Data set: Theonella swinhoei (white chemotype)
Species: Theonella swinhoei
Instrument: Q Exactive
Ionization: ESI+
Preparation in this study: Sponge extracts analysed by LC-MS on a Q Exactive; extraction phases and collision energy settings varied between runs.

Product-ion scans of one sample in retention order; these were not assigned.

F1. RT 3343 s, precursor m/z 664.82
high (20-100%) at m/z 439.2027 495.2654 496.2687.
mid (5-20%) at m/z 327.0775 383.1402 440.2061 497.2717 551.3280 552.3315.
low (0-5%) at m/z 384.1432 441.2082 553.3356.

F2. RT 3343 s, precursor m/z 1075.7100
high (20-100%) at m/z 495.2656 496.2686 551.3282 552.3314 685.4349 686.4380.
mid (5-20%) at m/z 285.0091 299.0612 359.0277 413.2657 439.2025 440.2061 497.2718 553.3347 607.3908 608.3939 609.3975 687.4411.
low (0-5%) at m/z 327.0772 355.0694 498.2741 554.3378.

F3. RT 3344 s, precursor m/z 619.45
high (20-100%) at m/z 175.1330 233.1746.
mid (5-20%) at m/z 173.1171 176.1364 199.1696 219.1740 227.2006 234.1776 251.1859 291.2155 309.2267 367.2674 495.2653 505.3338 563.3737.
low (0-5%) at m/z 327.0767 383.1389 389.2496 425.3091 447.2916 496.2679 509.2797.

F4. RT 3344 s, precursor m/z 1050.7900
high (20-100%) at m/z 495.2656 496.2686 551.3284 552.3313 607.3908 689.9147 690.4140 690.9151.
mid (5-20%) at m/z 439.2028 440.2061 497.2716 553.3338 608.3942 647.4221 648.4254 663.4533 691.4159.
low (0-5%) at m/z 383.1400 662.8834 699.4194 699.9201 720.3829.

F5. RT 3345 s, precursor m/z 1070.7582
high (20-100%) at m/z 439.2029 495.2656 496.2688 551.3285.
mid (5-20%) at m/z 383.1400 440.2063 552.3315.
low (0-5%) at m/z 149.0231 497.2711 607.3914.

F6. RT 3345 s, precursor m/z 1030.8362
high (20-100%) at m/z 439.2029 495.2656 496.2689.
mid (5-20%) at m/z 383.1404 440.2065 551.3286 647.4223.
low (0-5%) at m/z 89.0604 147.1168 327.0779 384.1432 497.2711 552.3318 648.4271 735.3842.

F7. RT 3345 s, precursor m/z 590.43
high (20-100%) at m/z 175.1329 233.1746 495.2665.
mid (5-20%) at m/z 171.1382 176.1362 197.0803 227.2001 251.1848 285.0095 290.2833 291.2181 291.2298 299.0616 309.2268 309.2785 355.0682 413.2667 439.2012 441.7030 496.2678 551.3293 574.5558.

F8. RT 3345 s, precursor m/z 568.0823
high (20-100%) at m/z 227.2005 252.2684 264.2684 266.2841 278.2841 279.2875 313.2735.
mid (5-20%) at m/z 121.1015 157.1224 175.1330 228.2040 233.1747 265.2718 267.2871 282.2792 296.2945 311.2578 314.2771.
low (0-5%) at m/z 123.1171 135.1169 253.2718 312.2614.

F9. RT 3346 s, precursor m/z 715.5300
high (20-100%) at m/z 168.0784 175.1330 227.2004 233.1743 236.1492 475.3811 575.5029 713.6107.
mid (5-20%) at m/z 157.1223 191.1434 228.2036 237.1523 456.3683 457.3714 474.3788 488.3949 489.3968 495.2648 647.4232 648.4280 682.9280 683.4321.

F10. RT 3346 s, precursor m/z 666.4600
high (20-100%) at m/z 439.2032 440.2062 495.2655 496.2689 497.2721.
mid (5-20%) at m/z 383.1409 384.1436 441.2094 551.3294 552.3318 553.3348.
low (0-5%) at m/z 327.0786 328.0811 498.2754.

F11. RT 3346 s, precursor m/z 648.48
high (20-100%) at m/z 227.2001 233.1745 291.2158 479.2339 495.2681 535.2914 591.3613 646.4913.
mid (5-20%) at m/z 219.1008 223.0636 234.1778 251.1859 278.2836 309.2271 327.0785 367.2671 368.3896 383.1403 439.2040 465.3288 481.2483 592.3620.

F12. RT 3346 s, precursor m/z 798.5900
high (20-100%) at m/z 167.0339 184.0733 439.2035 495.2657 496.2687 551.3284.
mid (5-20%) at m/z 168.0373 175.1329 225.0426 227.2003 233.1746 327.0779 383.1408 440.2061 497.2703 552.3313 607.3925 608.3948 647.4196 663.4582 685.4328 796.5375.

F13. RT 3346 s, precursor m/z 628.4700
high (20-100%) at m/z 227.2004.
mid (5-20%) at m/z 149.0232 157.1223 175.1330 228.2038 233.1746.
low (0-5%) at m/z 133.0863 285.0090 313.2734 355.0700 499.3315 501.3494 514.3519.

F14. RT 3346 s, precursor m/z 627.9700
high (20-100%) at m/z 227.2004.
mid (5-20%) at m/z 149.0233 157.1224 175.1330 228.2038 233.1742.
low (0-5%) at m/z 133.0860 283.2622 285.0102 299.0621 499.3315 513.3458 514.3512.

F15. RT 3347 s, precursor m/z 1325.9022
high (20-100%) at m/z 439.2027 495.2654 496.2685.
mid (5-20%) at m/z 383.1400 440.2061 551.3283.
low (0-5%) at m/z 327.0774 384.1434 497.2715 552.3320.

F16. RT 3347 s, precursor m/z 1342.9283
high (20-100%) at m/z 439.2028 495.2654 496.2687 551.3282.
mid (5-20%) at m/z 383.1401 440.2059 552.3311 607.3907.
low (0-5%) at m/z 497.2720.

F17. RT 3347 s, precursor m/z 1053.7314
high (20-100%) at m/z 149.0233 495.2655.
mid (5-20%) at m/z 150.0267 167.0338 383.1402 439.2028 440.2066 496.2688.
low (0-5%) at m/z 497.2722 551.3282 552.3309.

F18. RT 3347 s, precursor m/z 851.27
high (20-100%) at m/z 225.0425 285.0092 286.0095 287.0068 299.0615 300.0620 301.0591 327.0778 355.0695 356.0701 357.0678 359.0279 360.0284 361.0259 495.2656.
mid (5-20%) at m/z 223.0636 268.9770 355.3199 362.0267 383.1407 439.2031 551.3290.

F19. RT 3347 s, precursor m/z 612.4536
high (20-100%) at m/z 175.1329 227.2004 501.3485.
mid (5-20%) at m/z 133.0861 149.0233 157.1223 228.2042 233.1747 239.0949 285.0098 286.0099 287.0061 299.0620 355.0696 356.0693 357.0674 445.2815 499.3333 500.3358 502.3509.
low (0-5%) at m/z 159.1378 176.1364.

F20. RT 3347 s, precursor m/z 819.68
high (20-100%) at m/z 255.2317 309.2785 310.2819.
mid (5-20%) at m/z 184.0734 256.2350 495.2661 685.4360.
low (0-5%) at m/z 227.2005 299.0624 311.2884 439.2041 496.2694 551.3287 686.4388.

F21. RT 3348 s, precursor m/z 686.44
high (20-100%) at m/z 359.0281 446.3836 686.4379.
mid (5-20%) at m/z 175.1330 225.0426 239.0950 285.0091 355.0699 360.0289 361.0256 447.3873 684.6140.
low (0-5%) at m/z 149.0234 149.0449 157.1224 167.0557 233.1743 286.0090 299.0612 341.0160 460.4023 498.2742.

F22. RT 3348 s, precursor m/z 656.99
high (20-100%) at m/z 157.1223 175.1329 227.2004 233.1745.
mid (5-20%) at m/z 149.0235 159.1381 176.1365 228.2040 234.1775 251.1850 291.2153 309.2775 367.2677 447.2926 563.3748 621.4186.
low (0-5%) at m/z 158.1258 173.1172 309.2271 389.2513 495.2627 505.3346.

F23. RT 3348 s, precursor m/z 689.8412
high (20-100%) at m/z 149.0233 157.1223 175.1329 184.0734 233.1745 495.2655 551.5028 687.4406.
mid (5-20%) at m/z 168.0786 176.1363 227.2003 291.2164 292.2996 359.0268 360.0284 361.0260 362.0259 363.0237 439.2028 549.4877 551.3297 647.4221.

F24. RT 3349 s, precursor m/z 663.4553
high (20-100%) at m/z 383.1406 439.2032 440.2066 495.2659 496.2689.
mid (5-20%) at m/z 57.0708 59.0500 327.0778 384.1447 441.2090 497.2721.
low (0-5%) at m/z 328.0818 551.3278.

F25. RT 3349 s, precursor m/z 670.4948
high (20-100%) at m/z 175.1331 223.0636 225.0423 227.2005 299.0615 359.0280 360.0285 361.0259 446.3837.
mid (5-20%) at m/z 149.0235 149.0446 157.1224 167.0555 224.0641 226.0433 233.1746 239.0948 285.0097 300.0623 301.0591 432.3679 447.3889.

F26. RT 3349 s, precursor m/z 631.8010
high (20-100%) at m/z 133.0861 149.0235 157.1224 175.1329 227.2003 233.1747.
mid (5-20%) at m/z 159.1381 167.0340 173.1174 176.1363 199.1693 219.1743 228.2040 234.1785 239.1481 283.2622 291.2162 311.2935 367.2668 495.2671 501.3477 502.3523.

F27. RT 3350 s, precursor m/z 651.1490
high (20-100%) at m/z 157.1223 175.1329 223.0635 225.0426 233.1745 299.0612.
mid (5-20%) at m/z 149.0236 149.0449 159.1380 167.0555 171.1381 176.1364 224.0645 226.0430 227.0216 227.2002 283.2628 291.2163 300.0617 309.2784 359.0288 523.2966.

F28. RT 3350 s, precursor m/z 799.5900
high (20-100%) at m/z 167.0339 255.2317 309.2786.
mid (5-20%) at m/z 495.2668.
low (0-5%) at m/z 168.0372 175.1332 184.0732 227.2008 439.2032 496.2682 551.3278 647.4255 797.6139.

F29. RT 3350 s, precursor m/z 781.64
high (20-100%) at m/z 184.0733 495.2657 781.6377.
mid (5-20%) at m/z 175.1330 178.1074 393.2963 439.2024 496.2693 498.3794 551.3287 552.3318 607.3936.
low (0-5%) at m/z 185.0769 219.1741 227.2002 233.1750 383.1387 413.2648 440.2054 497.2722 499.3819 516.3889.

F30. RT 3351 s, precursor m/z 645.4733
high (20-100%) at m/z 149.0235 157.1223 173.1324 175.1329 219.1745 227.2000 233.1744.
mid (5-20%) at m/z 135.1169 159.1381 174.1361 176.1362 261.2578 291.2174 335.1528 363.2900 381.2432 437.3037 479.2352 535.2919 591.3648 621.4169.
low (0-5%) at m/z 184.0730.

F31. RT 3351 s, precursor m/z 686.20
high (20-100%) at m/z 225.0427 239.0948 285.0093 359.0280 360.0284 361.0259 446.3836.
mid (5-20%) at m/z 149.0448 167.0555 221.0842 226.0431 286.0097 299.0612 300.0620 341.0169 355.0697 356.0706 362.0263 418.9946 447.3872 460.4010 684.6129.

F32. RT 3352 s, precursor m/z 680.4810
high (20-100%) at m/z 439.2030 495.2656 496.2688.
mid (5-20%) at m/z 57.0708 59.0500 383.1402 440.2060 497.2725 551.3285.
low (0-5%) at m/z 384.1444 552.3297.

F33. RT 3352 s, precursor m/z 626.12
high (20-100%) at m/z 175.1328 227.2004.
mid (5-20%) at m/z 133.0861 149.0233 157.1222 233.1744 279.1963 283.2624 285.0097 355.0689 399.1346 400.1380 455.1991 456.1999 499.3328 511.2625 512.2653 513.3473.
low (0-5%) at m/z 294.2785 299.0613 514.3516 515.3568.

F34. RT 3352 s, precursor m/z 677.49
high (20-100%) at m/z 157.1222 163.1119 175.1329 191.1428 233.1745 455.1976 495.2665 511.2603 567.3245.
mid (5-20%) at m/z 149.0233 176.1364 184.0733 219.1741 227.1998 291.2156 399.1332 493.2491 549.3128 551.3285 621.4167.
low (0-5%) at m/z 159.1379 537.4850.

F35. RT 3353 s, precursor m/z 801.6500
high (20-100%) at m/z 255.2317 309.2785 310.2817 413.2660.
mid (5-20%) at m/z 167.0339 175.1331 256.2351 301.1414 685.4357.
low (0-5%) at m/z 168.0373 184.0737 219.1743 223.0634 225.0426 233.1746 299.0602 300.1175 495.2668 772.3290.

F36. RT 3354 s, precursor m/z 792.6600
high (20-100%) at m/z 255.2316 283.2628.
mid (5-20%) at m/z 184.0733 256.2350 284.2662 495.2658.
low (0-5%) at m/z 175.1329 227.2003 233.1754 311.2943 439.2035 496.2697 551.3273 685.4346 686.4415.

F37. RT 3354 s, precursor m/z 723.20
high (20-100%) at m/z 439.2029 495.2656 496.2688 551.3285.
mid (5-20%) at m/z 175.1328 184.0733 440.2061 552.3315 607.3906.
low (0-5%) at m/z 157.1222 236.1492 297.2575 383.1410 474.3796 486.3790 497.2711 608.3939.

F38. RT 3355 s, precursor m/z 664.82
high (20-100%) at m/z 439.2030 495.2657 496.2690.
mid (5-20%) at m/z 383.1404 440.2061 497.2720 551.3287 552.3315.
low (0-5%) at m/z 327.0777 359.0277 384.1425 441.2094.

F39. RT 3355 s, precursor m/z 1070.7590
high (20-100%) at m/z 439.2027 495.2653 496.2686 551.3282.
mid (5-20%) at m/z 383.1398 440.2059 552.3315.
low (0-5%) at m/z 149.0233 497.2722 607.3912.

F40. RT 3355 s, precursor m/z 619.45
high (20-100%) at m/z 157.1223 163.1116 175.1329 219.1742 220.1780 233.1747.
mid (5-20%) at m/z 133.0860 149.0237 159.1379 176.1360 227.2003 234.1768 251.1852 291.2155 335.1520 350.1285 351.1287 367.2676 447.2903 563.3768.
low (0-5%) at m/z 203.1431 239.1059.

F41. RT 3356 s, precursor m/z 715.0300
high (20-100%) at m/z 168.0784 175.1328 227.2004 236.1492 456.3679 460.3626 470.3839 474.3787 475.3818 488.3943 489.3972 712.6078.
mid (5-20%) at m/z 157.1223 233.1739 237.1527 442.3509 443.3550 457.3718 461.3667 471.3863 476.3842 575.5025.

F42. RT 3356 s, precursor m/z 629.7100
high (20-100%) at m/z 175.1329 227.2003.
mid (5-20%) at m/z 149.0233 157.1223 228.2037 233.1750 501.3493.
low (0-5%) at m/z 133.0860 159.1380 219.1745 291.2169.

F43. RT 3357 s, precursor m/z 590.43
high (20-100%) at m/z 175.1329 233.1745 290.2838.
mid (5-20%) at m/z 176.1359 197.0804 227.2003 247.2047 278.2839 285.0091 291.2127 309.2256 413.2647.
low (0-5%) at m/z 173.1172 199.1684 276.2672 309.2800 362.1395 367.2655 414.2718 557.4297 572.5431 574.5474.

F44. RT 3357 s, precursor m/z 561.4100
high (20-100%) at m/z 157.1223 175.1329 233.1746 264.2682 290.2840 413.2661 517.4621.
mid (5-20%) at m/z 171.0990 173.0789 175.0757 176.1369 229.1593 247.1695 251.1845 275.1634 278.2833 291.2156 291.2870 299.2570 300.2617 301.1391 524.4740.

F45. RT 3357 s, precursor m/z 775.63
high (20-100%) at m/z 184.0733 255.2316 283.2628.
mid (5-20%) at m/z 185.0767 227.2003 256.2350 284.2660 311.2937 495.2662.
low (0-5%) at m/z 175.1330 186.0775 285.0088 299.0604 355.0695 356.0686 359.0266 551.3281.

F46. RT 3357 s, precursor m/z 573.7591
high (20-100%) at m/z 149.0233 157.1223 175.1329 233.1744 309.2785 413.2704.
mid (5-20%) at m/z 133.0860 159.1377 176.1364 182.1902 227.2003 228.2036 291.2147 299.2562 310.2814 313.2735 352.6782 395.2591 412.2744 414.2732 431.2826 447.2956.

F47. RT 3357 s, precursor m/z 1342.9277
high (20-100%) at m/z 439.2028 495.2655 496.2687 551.3282.
mid (5-20%) at m/z 383.1406 440.2062 552.3315 607.3909.
low (0-5%) at m/z 497.2717.

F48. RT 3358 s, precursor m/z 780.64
high (20-100%) at m/z 184.0733 780.6342.
mid (5-20%) at m/z 175.1329 495.2658 498.3791 551.3292.
low (0-5%) at m/z 167.0341 178.1073 219.1740 227.2005 228.2036 233.1741 255.2313 299.0612 307.2618 439.2033 496.2678 499.3837 516.3912 552.3317 591.5359 607.3893.

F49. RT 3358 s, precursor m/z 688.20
high (20-100%) at m/z 149.0448 225.0426 239.0946 285.0090 359.0279 360.0284 361.0259 362.0258 685.4327 686.4366.
mid (5-20%) at m/z 167.0554 226.0430 227.0410 240.0956 241.0919 286.0095 287.0068 299.0614 301.0588 355.0692 356.0707 357.0671.

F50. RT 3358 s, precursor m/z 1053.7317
high (20-100%) at m/z 149.0233 495.2654.
mid (5-20%) at m/z 150.0266 167.0338 383.1406 439.2027 440.2059 496.2686.
low (0-5%) at m/z 89.0602 497.2722 551.3279 552.3316.

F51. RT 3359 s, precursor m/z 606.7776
high (20-100%) at m/z 157.1222 175.1328 219.1742 233.1741 335.1520 439.2021 495.2662.
mid (5-20%) at m/z 133.0860 149.0238 159.1379 169.0258 171.1378 176.1361 225.0424 227.2008 309.2260 309.2789 353.1635 383.1392 440.2056 496.2703 604.5236.

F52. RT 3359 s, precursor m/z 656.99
high (20-100%) at m/z 157.1222 175.1328 227.2003 233.1743.
mid (5-20%) at m/z 149.0234 159.1380 176.1367 219.1738 228.2035 251.1847 291.2157 309.2271 309.2783 367.2679 447.2924.
low (0-5%) at m/z 137.1067 158.1255 173.1176 225.0419 505.3303 563.3734 621.4180.

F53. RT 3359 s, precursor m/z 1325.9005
high (20-100%) at m/z 439.2026 495.2653 496.2685.
mid (5-20%) at m/z 383.1400 440.2060 551.3280.
low (0-5%) at m/z 150.1124 184.0731 327.0769 384.1433 497.2722 552.3317.

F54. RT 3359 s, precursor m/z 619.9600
high (20-100%) at m/z 157.1222 163.1117 175.1328 219.1741 233.1739.
mid (5-20%) at m/z 133.0860 149.0235 159.1379 173.1179 176.1367 220.1776 227.2004 291.2156 309.2267 335.1542 367.2682 447.2900 505.3325 563.3752.
low (0-5%) at m/z 135.1171 147.1164 203.1422.

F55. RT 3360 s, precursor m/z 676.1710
high (20-100%) at m/z 157.1223 163.1117 175.1329 191.1428 233.1745 509.2841.
mid (5-20%) at m/z 149.0234 159.1380 173.1176 176.1362 184.0733 219.1746 227.2006 228.2038 234.1783 251.1853 283.2639 288.2897 291.2158 309.2280 453.2231 563.3734.

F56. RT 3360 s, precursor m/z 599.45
high (20-100%) at m/z 149.0233 157.1223 175.1329 227.2002 233.1745 255.2315 311.2939.
mid (5-20%) at m/z 133.0859 159.1380 176.1364 219.1743 234.1780 291.2156 309.2268 312.2957 389.2502 447.2937 505.3334 563.2689 563.3740.
low (0-5%) at m/z 256.2342 356.3166.

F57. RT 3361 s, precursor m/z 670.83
high (20-100%) at m/z 149.0447 167.0553 225.0425 227.2004 239.0945 285.0090 299.0614 359.0278 360.0283 361.0258 362.0256.
mid (5-20%) at m/z 149.0239 175.1329 223.0632 226.0429 227.0404 240.0954 286.0096 287.0067 300.0620 301.0584 363.0244.

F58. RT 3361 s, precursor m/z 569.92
high (20-100%) at m/z 149.0233 157.1223 175.1328 227.2004.
mid (5-20%) at m/z 123.1174 133.0860 228.2040 233.1744 264.2683 278.2842 299.2580 311.2577 313.2730 422.8007 535.4720.
low (0-5%) at m/z 118.0948 121.1017 167.0341 176.1362 279.2864 285.2415 297.2421.

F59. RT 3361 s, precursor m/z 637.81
high (20-100%) at m/z 149.0233 157.1223 175.1329 233.1744.
mid (5-20%) at m/z 133.0861 135.1168 147.1165 159.1378 171.1021 176.1362 219.1745 227.2001 251.1851 291.2158 309.2263 367.2675 389.2498 447.2920 471.1919 505.3348 563.3736 621.4174.

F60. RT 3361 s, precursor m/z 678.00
high (20-100%) at m/z 495.2655 551.3284.
mid (5-20%) at m/z 439.2028 607.3909.
